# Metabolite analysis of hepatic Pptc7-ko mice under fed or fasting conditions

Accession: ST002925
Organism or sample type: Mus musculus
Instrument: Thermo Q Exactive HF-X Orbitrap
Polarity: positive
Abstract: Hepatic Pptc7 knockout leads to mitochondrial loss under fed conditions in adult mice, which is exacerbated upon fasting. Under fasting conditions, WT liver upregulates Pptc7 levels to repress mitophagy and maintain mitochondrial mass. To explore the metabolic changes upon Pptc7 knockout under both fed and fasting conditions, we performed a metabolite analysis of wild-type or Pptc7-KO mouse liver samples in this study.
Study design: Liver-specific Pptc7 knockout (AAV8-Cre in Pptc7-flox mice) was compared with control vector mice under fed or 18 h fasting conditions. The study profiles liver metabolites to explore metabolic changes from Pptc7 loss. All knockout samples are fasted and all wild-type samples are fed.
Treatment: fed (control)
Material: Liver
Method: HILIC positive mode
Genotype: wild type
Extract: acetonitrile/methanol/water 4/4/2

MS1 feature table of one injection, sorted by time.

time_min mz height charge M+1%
23.06 176.1056 1.5e7 1 9
23.06 125.0710 5.1e6 1 9
23.10 107.0608 1.7e7 - -
23.10 167.0927 1.3e7 1 8
23.10 124.0508 4.0e6 - -
23.12 81.0454 7.6e7 1 5
23.15 98.0479 4.0e6 - -
23.21 202.1086 4.8e6 1 12
23.22 166.1087 7.1e6 1 8
23.23 67.0297 6.0e6 - -
23.24 163.0977 1.6e7 1 8
23.25 124.0872 6.0e8 - -
23.25 149.0947 5.3e6 1 8
23.29 179.0926 1.2e7 - -
23.29 68.0502 4.7e6 - -
23.29 83.0609 3.9e6 - -
23.30 99.0557 5.2e6 - -
23.32 124.0871 6.7e8 - -
23.32 125.0842 7.3e6 - -
23.32 98.0479 4.1e6 1 5
23.35 85.0402 1.1e7 1 4
23.35 100.0636 3.8e6 - -
23.37 125.0842 6.9e6 1 7
23.37 124.1764 4.7e6 - -
23.37 123.9968 3.6e6 - -
23.38 67.0298 6.9e6 - -
23.38 83.0609 3.7e6 - -
23.39 67.0297 4.7e6 - -
23.40 135.0791 2.3e7 1 8
23.40 140.0580 5.7e6 - -
23.40 178.1086 3.7e6 1 9
23.42 125.0842 5.3e6 - -
23.47 99.0558 5.2e6 - -
23.49 67.0297 5.3e6 - -
23.49 125.0842 4.6e6 - -
23.52 99.0558 4.8e6 - -
23.52 84.0450 4.4e6 - -
23.59 83.0609 3.7e6 1 5
23.60 125.0842 3.7e6 - -
23.62 67.0297 4.3e6 - -
23.68 125.0842 3.5e6 - -
23.71 67.0297 6.3e6 - -
23.80 98.0479 3.5e6 - -
23.86 125.0842 3.6e6 - -
23.88 67.0297 4.2e6 - -
23.89 99.0558 4.1e6 - -
23.95 67.0297 4.9e6 - -
24.01 99.0558 3.6e6 - -
24.09 67.0297 6.2e6 1 5
24.21 98.0479 4.0e6 - -
24.28 67.0298 5.6e6 - -
24.39 98.0479 3.7e6 - -
24.41 67.0297 5.6e6 - -
24.52 98.0479 3.9e6 - -
24.65 99.0558 3.5e6 - -
24.70 67.0297 5.2e6 - -
